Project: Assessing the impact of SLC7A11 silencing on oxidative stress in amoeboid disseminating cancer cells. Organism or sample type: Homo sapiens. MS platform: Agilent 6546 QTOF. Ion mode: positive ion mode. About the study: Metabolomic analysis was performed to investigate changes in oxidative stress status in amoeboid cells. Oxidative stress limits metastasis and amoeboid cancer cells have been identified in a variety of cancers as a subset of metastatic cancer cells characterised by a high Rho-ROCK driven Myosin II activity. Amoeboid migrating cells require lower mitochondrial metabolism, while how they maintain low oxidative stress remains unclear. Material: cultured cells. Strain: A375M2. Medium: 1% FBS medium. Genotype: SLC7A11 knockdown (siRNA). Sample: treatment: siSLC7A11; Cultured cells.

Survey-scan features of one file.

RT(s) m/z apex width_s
766 1190.861 6.3e3 6
766 1188.965 6.3e3 4
766 1078.698 5.8e3 6
766 1138.037 5.7e3 9
766 1080.788 5.5e3 4
767 1186.958 7.2e3 6
767 1155.373 6.8e3 31
767 1193.047 6.3e3 7
767 1082.610 6.2e3 7
767 1155.264 5.9e3 11
768 351.094 2.2e4 6
768 1278.423 7.2e3 18
768 1080.688 6.0e3 5
768 1304.659 5.8e3 19
769 1022.638 1.6e4 7
769 1135.922 1.4e4 20
769 1277.666 1.2e4 14
769 1150.381 8.5e3 14
769 1169.376 5.6e3 6
769 1140.140 5.4e3 7
770 328.159 2.3e4 5
770 306.177 1.7e4 6
770 257.123 1.3e4 5
770 1035.040 8.4e3 15
770 1278.273 5.8e3 13
770 1039.930 5.5e3 6
770 1152.586 5.4e3 4
771 280.133 9.0e3 4
771 1022.726 8.3e3 18
771 1022.821 6.2e3 10
772 1278.051 1.5e4 11
772 1022.441 1.4e4 5
772 296.157 1.3e4 5
772 1150.026 9.9e3 7
772 318.138 9.2e3 4
772 283.112 8.5e3 7
772 1040.129 5.5e3 19
773 1138.478 6.9e3 26
773 1138.700 5.7e3 16
774 1138.367 6.0e3 13
775 1221.882 8.7e3 5
775 1155.710 6.0e3 11
776 1222.613 1.4e4 6
776 1222.467 1.1e4 7
776 1222.038 1.0e4 7
776 1069.413 1.0e4 8
776 1222.757 8.1e3 8
776 1323.522 5.6e3 12
777 1222.180 1.5e4 6
777 1222.326 1.5e4 7
777 1136.046 1.1e4 12
777 1222.626 9.9e3 5
777 1069.541 9.0e3 7
777 1221.901 7.6e3 7
777 1069.401 7.3e3 8
777 1425.879 6.6e3 4
777 1293.682 6.2e3 14
777 1069.529 6.2e3 10
777 1425.552 5.6e3 6
778 1222.196 1.1e4 6
778 1069.656 1.0e4 6
778 1070.024 5.6e3 7
778 1425.717 5.5e3 6
779 1135.818 1.1e4 13
779 1278.305 7.3e3 13
779 252.154 7.3e3 4
779 1069.289 6.9e3 6
782 566.839 7.1e3 68
783 1022.822 6.0e3 11
785 523.174 2.0e4 7
785 483.182 1.5e4 6
785 140.948 8.4e3 130
785 218.887 8.3e3 196
785 501.192 6.0e3 7
785 102.942 5.8e3 132
786 287.302 9.2e3 6
788 147.079 2.0e4 5
789 357.340 1.4e4 5
790 1293.300 5.5e3 5
791 1277.674 6.7e3 37
792 346.255 1.4e4 5
792 632.782 6.5e3 91
793 389.247 1.5e4 15
793 313.195 1.1e4 5
794 1277.899 6.1e3 16
795 604.789 5.6e3 25
797 301.113 1.3e4 5
797 192.100 6.6e3 4
798 372.148 8.8e3 10
798 588.819 7.4e3 145
798 386.370 6.8e3 5
798 537.388 6.8e3 53
798 387.147 5.9e3 4
800 396.891 5.6e3 52
801 524.242 6.6e3 5
801 331.212 5.9e3 4
802 246.240 8.4e3 4
803 221.188 7.6e3 10
804 353.312 1.7e4 6
805 338.154 1.7e4 5
806 289.119 2.4e4 5
806 196.915 8.6e3 12
807 272.104 1.5e4 5
807 290.115 1.3e4 6
808 270.276 1.9e4 5
808 226.251 1.0e4 5
809 240.266 8.5e3 4
810 296.292 6.6e3 7
811 306.178 2.5e4 6
811 190.084 1.8e4 6
811 633.331 1.8e4 4
811 344.133 1.2e4 6
811 315.174 8.6e3 13
812 418.875 7.0e3 225
812 340.317 6.1e3 7
812 339.334 5.9e3 9
813 374.901 7.2e3 143
813 626.765 6.0e3 52
814 524.243 8.2e3 5
815 176.069 1.3e4 5
815 389.092 6.9e3 5
815 198.050 6.7e3 5
815 114.036 6.0e3 5
816 160.041 1.7e4 5
816 335.100 6.3e3 9
816 387.148 5.5e3 5
818 341.350 1.8e4 6
818 251.100 1.1e4 6
819 375.166 9.2e3 4
820 320.157 1.3e4 6
820 493.012 5.8e3 4
821 654.766 5.4e3 138
822 461.267 8.4e3 16
822 376.147 5.8e3 5
823 434.841 1.2e4 220
825 311.266 6.7e3 5
825 503.277 5.5e3 9
827 254.113 6.1e3 5
827 282.890 5.7e3 200
829 547.300 5.4e3 5
831 226.178 6.8e3 4
832 196.915 8.0e3 38
832 198.183 6.0e3 4
834 242.914 8.9e3 81
836 180.928 1.2e4 176
837 471.216 1.7e4 12
837 1208.459 7.3e3 8
837 424.107 6.0e3 5
838 471.179 1.3e4 6
838 1209.024 1.1e4 6
838 1208.869 1.1e4 10
838 1208.300 7.5e3 9
838 1211.873 6.8e3 6
839 1208.588 1.4e4 6
839 1208.885 1.2e4 6
839 1208.736 1.2e4 7
839 1208.445 1.2e4 8
839 1209.010 8.7e3 7
839 1208.712 8.2e3 8
839 1211.734 6.3e3 8
839 1409.686 6.2e3 9
839 1409.862 6.2e3 7
839 1211.860 5.8e3 7
839 1208.311 5.5e3 6
840 1208.601 9.2e3 5
840 126.935 7.5e3 47
840 1212.011 6.2e3 7
840 221.188 5.8e3 21
841 341.154 9.2e3 14
841 1209.154 5.4e3 7
842 420.206 1.1e4 6
842 1410.191 5.6e3 7
843 456.823 8.8e3 222
843 450.806 8.2e3 58
844 428.825 1.3e4 175
844 214.926 1.0e4 7
844 236.908 6.0e3 28
844 311.101 5.8e3 5
845 186.220 1.5e4 6
846 263.123 1.2e4 6
847 136.930 6.2e3 149
850 298.868 1.4e4 202
851 355.329 6.2e3 5
853 447.289 1.7e4 16
854 239.965 7.3e3 159
854 289.138 6.5e3 8
856 490.293 5.9e3 10
857 440.856 6.3e3 99
858 326.866 6.4e3 160
860 424.108 2.3e4 6
860 198.938 1.3e4 201
861 536.278 2.8e4 6
861 514.297 1.7e4 5
862 267.117 7.8e3 7
863 444.354 1.5e4 6
864 360.271 2.0e4 5
864 589.448 1.5e4 6
865 117.930 8.8e3 115
866 345.308 1.3e4 5
866 355.328 1.3e4 6
866 632.784 5.7e3 46
866 300.081 5.4e3 6
867 348.185 6.8e3 5
867 118.946 5.7e3 109
868 518.317 2.9e4 53
868 467.391 9.6e3 5
869 497.339 1.5e4 56
869 393.112 6.3e3 4
870 449.095 8.8e3 4
870 716.209 5.6e3 4
871 332.597 2.1e4 5
871 336.175 1.5e4 5
871 664.194 1.3e4 5
871 840.148 1.0e4 6
871 710.191 9.8e3 6
871 643.267 8.6e3 5
871 323.592 8.5e3 6
871 481.167 7.5e3 5
873 450.807 7.2e3 85
873 281.097 6.9e3 7
874 337.195 9.8e3 6
874 519.319 8.9e3 63
874 459.245 6.4e3 26
875 334.291 5.9e3 4
876 299.108 6.7e3 6
876 183.111 5.9e3 5
877 226.251 7.4e3 5
878 539.149 7.2e3 6
878 318.297 6.8e3 5
880 213.144 1.1e4 8
881 491.127 7.3e3 4
881 196.915 6.7e3 15
881 373.216 6.2e3 12
883 212.116 1.3e4 6
886 119.084 1.7e4 6
886 191.105 1.5e4 5
886 202.923 1.0e4 310
886 366.139 6.4e3 6
887 172.168 7.6e3 4
887 142.157 5.7e3 4
892 271.272 1.3e4 7
892 279.154 1.1e4 7
892 355.329 8.2e3 7
893 211.142 1.3e4 6
894 313.355 2.2e4 9
894 453.207 9.1e3 5
896 285.288 7.8e3 7
896 240.230 6.9e3 6
897 301.282 1.1e4 5
897 567.274 8.2e3 5
899 340.279 1.7e4 4
899 295.067 1.1e4 5
899 303.135 5.4e3 7
900 539.149 2.0e4 5
900 240.134 1.6e4 6
900 230.246 1.1e4 6
900 218.152 8.8e3 6
900 501.194 8.0e3 4
900 196.915 6.3e3 15
900 522.352 5.8e3 27
902 255.112 5.7e3 13
902 431.194 5.4e3 6
904 362.324 1.8e4 6
904 384.305 1.2e4 5
904 261.107 1.0e4 7
905 186.220 9.3e3 5
905 252.266 6.4e3 7
906 250.222 7.6e3 14
906 266.282 6.7e3 7
906 224.235 6.4e3 7
907 326.314 6.8e3 5
908 397.340 1.2e4 7
908 400.199 1.0e4 19
908 548.336 8.3e3 12
908 353.154 5.4e3 6
909 331.247 2.0e4 6
909 343.293 1.2e4 7
909 240.230 1.0e4 6
909 214.926 9.4e3 6
909 382.340 5.9e3 5
910 288.287 1.2e4 6
910 519.144 7.2e3 5
912 244.262 6.5e3 7
914 523.175 1.2e4 6
914 246.126 7.6e3 6
914 323.303 6.9e3 5
914 341.314 5.8e3 5
915 359.237 5.8e3 9
916 317.149 7.1e3 6
916 339.174 5.5e3 6
917 339.132 9.8e3 7
920 250.176 1.2e4 11
920 353.386 7.4e3 8
921 462.839 5.4e3 47
924 773.269 1.5e4 7
924 471.216 1.4e4 19
924 200.236 1.1e4 6
925 485.232 1.1e4 8
925 664.196 8.6e3 6
925 332.328 7.8e3 10
926 441.206 2.2e4 7
926 244.262 2.1e4 5
926 414.330 1.8e4 5
927 227.123 1.8e4 6
928 501.386 2.4e4 6
928 353.154 7.3e3 6
928 327.129 6.8e3 7
929 211.142 1.3e4 7
929 293.145 1.0e4 6
929 214.926 9.8e3 36
931 301.073 1.7e4 6
931 311.303 6.8e3 7
931 279.090 6.5e3 5
931 263.234 6.3e3 19
932 320.202 1.3e4 7
934 585.400 2.5e4 9
934 435.151 1.6e4 9
934 426.160 6.1e3 6
935 196.916 5.4e3 40
936 304.884 8.9e3 127
937 441.206 7.3e3 7
939 475.389 6.0e3 5
940 626.241 8.7e3 11
941 258.277 6.2e3 4
943 367.134 7.0e3 8
943 274.096 6.2e3 5
944 244.262 7.4e3 5
944 367.150 6.5e3 32
945 258.880 8.5e3 103
946 381.185 1.1e4 9
947 394.851 5.5e3 38
950 228.267 1.4e4 7
950 387.319 1.3e4 5
950 387.138 6.1e3 6
952 228.242 1.1e4 6
952 356.350 7.3e3 5
953 280.262 8.1e3 5
954 315.298 1.1e4 5
955 387.380 5.8e3 29
956 225.194 7.2e3 7
956 391.206 6.3e3 6
957 773.269 1.2e4 6
957 611.241 7.5e3 7
958 270.277 6.3e3 5
959 467.156 1.4e4 5
962 272.256 1.4e4 6
962 102.090 1.3e4 7
962 389.180 6.0e3 7
963 563.372 1.3e4 15
963 110.008 5.6e3 85
964 402.319 1.7e4 6
964 329.314 7.7e3 5
964 326.867 6.6e3 67
964 288.288 5.7e3 4
965 469.180 5.5e3 6
966 273.108 2.5e4 6
966 326.376 2.0e4 10
967 337.319 1.4e4 10
967 664.197 1.4e4 8
967 247.140 6.5e3 6
967 456.828 5.4e3 7
968 524.295 1.2e4 20
968 214.926 6.5e3 11
969 410.371 1.4e4 5
970 341.386 1.6e4 19
970 546.276 1.0e4 22
971 278.254 7.6e3 16
971 475.322 6.5e3 165
972 309.082 7.8e3 6
972 789.243 6.6e3 6
972 339.287 6.0e3 18
972 217.103 5.4e3 63
973 337.123 9.8e3 8
975 277.251 2.6e4 20
975 538.248 1.9e4 6
976 325.319 2.7e4 7
976 270.277 1.6e4 6
978 455.222 2.9e4 8
978 271.186 2.3e4 8
978 434.333 1.2e4 6
978 628.196 5.9e3 6
978 380.325 5.8e3 5
978 283.273 5.4e3 5
979 317.151 2.6e4 6
979 342.371 1.4e4 6
979 486.163 1.1e4 6
982 310.157 1.2e4 6
982 417.279 5.9e3 14
983 340.355 1.8e4 5
983 302.303 7.4e3 6
983 348.324 7.1e3 6
984 523.355 1.4e4 27
985 355.330 1.5e4 8
985 329.314 9.3e3 5
985 353.149 8.6e3 7
985 331.166 7.4e3 6
985 369.345 6.8e3 6
986 544.334 2.8e4 27
986 390.307 1.6e4 5
986 351.298 1.1e4 5
